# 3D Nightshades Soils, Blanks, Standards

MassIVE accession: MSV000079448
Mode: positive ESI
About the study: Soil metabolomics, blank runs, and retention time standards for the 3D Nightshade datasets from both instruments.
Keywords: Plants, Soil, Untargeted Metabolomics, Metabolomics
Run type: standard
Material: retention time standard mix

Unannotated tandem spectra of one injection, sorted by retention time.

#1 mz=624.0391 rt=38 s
strong (>30%): 622.0291
medium (5-30%): 393.9703 477.9853 540.0053
weak (<5%): 558.0143

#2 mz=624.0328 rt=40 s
strong (>30%): 622.0278
medium (5-30%): 477.9867 540.0036
weak (<5%): 455.9869 475.9968

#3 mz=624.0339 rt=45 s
strong (>30%): 622.0289
medium (5-30%): 393.9699 475.9931 477.9878 540.0056
weak (<5%): 455.9899 558.0172

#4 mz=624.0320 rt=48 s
strong (>30%): 622.0294
medium (5-30%): 331.9535 477.9903 540.0049
weak (<5%): 393.9734 415.9743 475.9893

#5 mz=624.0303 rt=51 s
strong (>30%): 622.0287
medium (5-30%): 475.9933 477.9901 540.0052 558.0169
weak (<5%): 393.9705

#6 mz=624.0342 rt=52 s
strong (>30%): 622.0294
medium (5-30%): 475.9927 477.9910 540.0035 558.0149
weak (<5%): 413.9779 624.0320

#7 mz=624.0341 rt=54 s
strong (>30%): 622.0277
medium (5-30%): 540.0069
weak (<5%): 455.9883 477.9895

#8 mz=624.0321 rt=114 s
strong (>30%): 622.0291
medium (5-30%): 540.0051
weak (<5%): 477.9893 558.0144 624.0361

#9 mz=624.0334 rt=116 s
strong (>30%): 622.0291
medium (5-30%): 393.9701 540.0050 558.0181
weak (<5%): 413.9755 477.9866

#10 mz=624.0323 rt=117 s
strong (>30%): 622.0293
medium (5-30%): 455.9868 540.0038
weak (<5%): 475.9932 477.9877 624.0387

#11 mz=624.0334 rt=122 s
strong (>30%): 622.0278
medium (5-30%): 455.9890 475.9957 477.9867 540.0056 558.0165

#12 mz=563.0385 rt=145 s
strong (>30%): 156.0115 293.0136
medium (5-30%): 108.0431 157.0150 271.0318 272.0350 294.0153 295.0110 311.0235 326.9895 344.9992 363.0114
weak (<5%): 310.9749 346.0012

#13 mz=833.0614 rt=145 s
strong (>30%): 293.0146
medium (5-30%): 156.0116 271.0323 294.0158 295.0105 345.0003 579.0031 597.0123

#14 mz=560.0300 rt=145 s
strong (>30%): 156.0114 271.0312 293.0135 344.9991 363.0135
medium (5-30%): 108.0446 116.0286 157.0123 272.0345 273.0247 274.0254 294.0162 308.9787 326.9881 328.9908 345.9998 346.9940 365.0076

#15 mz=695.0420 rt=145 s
strong (>30%): 156.0111 271.0317 345.0000 579.0006 597.0128
medium (5-30%): 108.0440 116.0286 157.0130 158.0073 272.0335 273.0283 308.9770 326.9880 363.0105 580.0021 580.9990 598.0150 599.0125

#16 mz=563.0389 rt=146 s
strong (>30%): 156.0121 271.0313 293.0143
medium (5-30%): 108.0447 158.0092 272.0375 294.0145 295.0090 308.9772 311.0234 326.9896 345.0009 363.0112 365.0106
weak (<5%): 273.0252 279.0902 347.0030

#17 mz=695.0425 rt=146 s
strong (>30%): 156.0115 271.0311 326.9885 344.9992 579.0022 597.0131
medium (5-30%): 108.0454 157.0128 272.0335 273.0292 308.9776 346.0009 346.9964 363.0078 580.0037 580.9991 598.0200 599.0139

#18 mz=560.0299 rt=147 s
strong (>30%): 156.0124 293.0135
medium (5-30%): 108.0444 271.0317 272.0320 273.0251 308.9780 311.0262 326.9908 344.9988 363.0107
weak (<5%): 157.0144 365.0083 521.9641

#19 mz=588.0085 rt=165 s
strong (>30%): 307.0028
medium (5-30%): 156.0112 285.0216 287.0142 308.0069 322.9676 340.9781 358.9872 376.9988
weak (<5%): 378.9963

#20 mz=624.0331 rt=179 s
strong (>30%): 622.0293
medium (5-30%): 477.9911 540.0035
weak (<5%): 475.9938 558.0150

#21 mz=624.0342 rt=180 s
strong (>30%): 622.0292
medium (5-30%): 475.9916 540.0044 558.0141
weak (<5%): 393.9691 477.9893 541.0107

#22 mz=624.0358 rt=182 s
strong (>30%): 622.0297
medium (5-30%): 393.9709 475.9965 477.9879 540.0065 558.0174
weak (<5%): 415.9702 455.9857

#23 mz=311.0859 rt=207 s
strong (>30%): 108.0455 156.0126 156.0787 218.0234 245.1039 311.0830
medium (5-30%): 92.0501 154.0616 155.0690 157.0145 157.0798 173.0587 230.0804
weak (<5%): 127.0504 141.0535

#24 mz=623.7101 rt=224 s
strong (>30%): 622.0297
medium (5-30%): 477.9887 540.0059
weak (<5%): 393.9690 558.0175

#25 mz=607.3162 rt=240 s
strong (>30%): 278.1902
medium (5-30%): 105.0710 191.0871 233.1319 234.1337 279.1931
weak (<5%): 144.0771

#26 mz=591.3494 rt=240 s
strong (>30%): 278.1907
medium (5-30%): 233.1322 279.1937

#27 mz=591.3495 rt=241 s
strong (>30%): 278.1906
medium (5-30%): 233.1323 279.1936

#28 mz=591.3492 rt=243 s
strong (>30%): 278.1906
medium (5-30%): 233.1323 279.1929 280.1986
weak (<5%): 117.0688 234.1376

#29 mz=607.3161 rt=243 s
strong (>30%): 278.1902
medium (5-30%): 233.1312 234.1352 279.1938

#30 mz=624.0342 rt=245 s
strong (>30%): 622.0280
medium (5-30%): 477.9874 540.0067
weak (<5%): 455.9862 475.9966 558.0211

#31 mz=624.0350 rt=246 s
strong (>30%): 622.0286
medium (5-30%): 477.9868 540.0072
weak (<5%): 331.9490 475.9923 624.0348

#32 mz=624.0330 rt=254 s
strong (>30%): 622.0286
medium (5-30%): 475.9938 540.0050 558.0169
weak (<5%): 455.9850 477.9915

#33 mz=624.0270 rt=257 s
strong (>30%): 622.0288
medium (5-30%): 393.9702 477.9908 540.0040 558.0158
weak (<5%): 331.9561 455.9873 475.9931

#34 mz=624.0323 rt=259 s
strong (>30%): 622.0280
medium (5-30%): 477.9878 540.0047 558.0117 624.0318
weak (<5%): 455.9824

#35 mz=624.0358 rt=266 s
strong (>30%): 622.0286
medium (5-30%): 477.9910 540.0063 558.0176
weak (<5%): 624.0344

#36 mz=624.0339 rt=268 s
strong (>30%): 622.0291
medium (5-30%): 393.9699 477.9883 540.0051 558.0136
weak (<5%): 289.9463 331.9538 475.9924

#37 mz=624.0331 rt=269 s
strong (>30%): 622.0286
medium (5-30%): 331.9536 540.0081 624.0330
weak (<5%): 477.9871 558.0127

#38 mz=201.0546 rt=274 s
strong (>30%): 184.1114 189.5476
medium (5-30%): 162.5271 180.5445 201.0518

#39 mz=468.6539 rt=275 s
strong (>30%): 319.0963 328.1018
medium (5-30%): 268.0960 329.1035 468.6538
weak (<5%): 320.0979

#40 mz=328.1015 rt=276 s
strong (>30%): 268.0963 319.0955 328.1006
medium (5-30%): 184.1115 212.1050 269.1000 286.1088
weak (<5%): 258.0814 298.0723 316.0851

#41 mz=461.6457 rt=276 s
strong (>30%): 319.0955 328.1014
medium (5-30%): 268.0965 269.0999 312.0877 320.1004 321.0917 329.1038
weak (<5%): 374.0913

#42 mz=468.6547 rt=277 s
strong (>30%): 319.0961 328.1021
medium (5-30%): 268.0961 329.1037 468.6539
weak (<5%): 320.0980

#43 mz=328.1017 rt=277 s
strong (>30%): 268.0964 319.0965 328.1009
medium (5-30%): 184.1126 212.1074 269.1006 286.1063 316.0840 320.0977
weak (<5%): 280.0630 310.0694

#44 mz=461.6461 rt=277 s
strong (>30%): 319.0959 328.1002
medium (5-30%): 268.0977 269.0983 312.0859 319.2264 320.0988 321.0927 329.1029 330.0945 375.0897
weak (<5%): 374.0881 389.1106

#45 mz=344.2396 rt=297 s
strong (>30%): 127.0067 145.0171 163.0283 215.0595 233.0695 251.0811 255.1269 273.1372
medium (5-30%): 111.1163 181.0367 268.0964 274.1402 291.1478 314.0891 316.0905 328.1035 333.1120 342.1184

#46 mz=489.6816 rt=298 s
strong (>30%): 328.1038 333.1140 342.1197
medium (5-30%): 268.0981 314.0878 319.0977 334.1143 343.1212 489.6800
weak (<5%): 305.0817

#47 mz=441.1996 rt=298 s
strong (>30%): 333.1122 342.1183
medium (5-30%): 268.0974 314.0861 319.0953 328.1023 334.1149 343.1199
weak (<5%): 305.0802

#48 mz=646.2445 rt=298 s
strong (>30%): 268.0986 333.1145 336.1254 337.1248 342.1200 489.6812 490.1823
medium (5-30%): 269.1011 314.1398 319.0974 328.1030 334.1155 336.7228 343.1206 490.6820
weak (<5%): 314.0869

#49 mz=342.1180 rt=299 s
strong (>30%): 268.0974
medium (5-30%): 212.1068 269.1009 298.0754 305.0812 314.0876 316.0865 328.1012 333.1133 342.1166
weak (<5%): 276.0924 286.1087

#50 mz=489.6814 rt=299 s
strong (>30%): 328.1034 333.1134 342.1195
medium (5-30%): 268.0980 305.0816 314.0871 319.0973 334.1148 343.1207 489.6797

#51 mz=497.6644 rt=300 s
strong (>30%): 268.0975 341.0991
medium (5-30%): 269.1004 327.0834 340.0992 342.0998 370.0734 386.0698
weak (<5%): 343.0979 371.0761 387.0701 414.0989

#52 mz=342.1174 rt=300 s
strong (>30%): 268.0971
medium (5-30%): 212.1071 269.1004 314.0858 316.0859 319.0967 328.1013 333.1122 334.1014 342.1171
weak (<5%): 240.0706 258.0809 286.1079 305.0783 329.1044

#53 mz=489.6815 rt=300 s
strong (>30%): 328.1031 333.1136 342.1195
medium (5-30%): 268.0977 305.0815 314.0872 319.0977 334.1153 343.1208 489.6799

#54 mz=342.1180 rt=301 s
strong (>30%): 268.0972 342.1185
medium (5-30%): 258.0810 269.0996 276.0917 286.1079 298.0754 305.0811 314.0846 316.0876 319.0969 328.1023 333.1113 334.0988
weak (<5%): 270.1011

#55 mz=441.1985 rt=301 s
strong (>30%): 328.1021 333.1125 342.1178
medium (5-30%): 268.0968 305.0795 314.0872 319.0960 334.1129 343.1208
weak (<5%): 269.1008 329.1039 388.1076 398.0888

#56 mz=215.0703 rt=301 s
strong (>30%): 184.1107 212.1075
medium (5-30%): 129.1269 190.0502 204.0593

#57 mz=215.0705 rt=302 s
strong (>30%): 162.0918 184.1122 212.1060 213.0654
medium (5-30%): 190.0473 190.0856 204.0608

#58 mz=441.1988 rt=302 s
strong (>30%): 333.1114 342.1179
medium (5-30%): 268.0980 305.0806 314.0882 319.0956 328.1023 343.1181 398.0893 416.1025
weak (<5%): 269.0996 344.1151

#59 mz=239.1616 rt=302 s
strong (>30%): 190.0471 195.0538 204.0641 206.0629 212.1073 215.0724
medium (5-30%): 213.0694

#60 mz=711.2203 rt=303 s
strong (>30%): 398.0908 416.1021 417.1051
medium (5-30%): 268.0978 328.0944 334.0938 336.1210 337.1261 346.0996 360.0754 370.0608 388.0687 399.0946 418.1087

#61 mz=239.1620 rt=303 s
strong (>30%): 190.0489 204.0648 212.1064 215.0730 239.1603
medium (5-30%): 184.1087 186.0469 195.0558 206.0633

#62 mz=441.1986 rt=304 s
strong (>30%): 328.1017 333.1126 342.1172
medium (5-30%): 268.0963 314.0859 319.0960 343.1194
weak (<5%): 388.1048

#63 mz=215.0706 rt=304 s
strong (>30%): 111.1167 162.0909 184.1120 190.0860 212.1057

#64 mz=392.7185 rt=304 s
strong (>30%): 268.0988 294.1409 370.0967 388.1068
medium (5-30%): 111.1165 149.0228 190.0483 204.0619 239.0843 250.1137 258.0777 259.1167 269.0974 294.1029 334.0953 336.1213 371.0989 389.1084

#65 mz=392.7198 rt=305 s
strong (>30%): 370.0947 388.1067
medium (5-30%): 111.1167 149.0220 204.0641 239.0860 258.0805 259.1169 268.0983 269.0990 285.1363 294.1027 294.1385 316.0874 334.0968 336.1211 371.0993 389.1085

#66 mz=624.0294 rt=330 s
strong (>30%): 622.0293
medium (5-30%): 393.9709 477.9875 540.0051
weak (<5%): 558.0164

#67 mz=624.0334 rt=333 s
strong (>30%): 622.0299
medium (5-30%): 475.9929 477.9882 540.0078 558.0149
weak (<5%): 455.9848

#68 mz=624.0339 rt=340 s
strong (>30%): 622.0289
medium (5-30%): 393.9722 477.9857 540.0059 558.0150 624.0331
weak (<5%): 476.0007

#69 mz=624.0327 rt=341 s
strong (>30%): 622.0297
medium (5-30%): 393.9689 475.9926 477.9937 540.0070 558.0172
weak (<5%): 455.9855 541.0093

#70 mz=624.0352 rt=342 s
strong (>30%): 622.0287
medium (5-30%): 477.9884 540.0052 558.0173
weak (<5%): 455.9865 476.0030 624.0266

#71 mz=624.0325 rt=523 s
strong (>30%): 622.0296
medium (5-30%): 540.0057
weak (<5%): 477.9876 558.0193
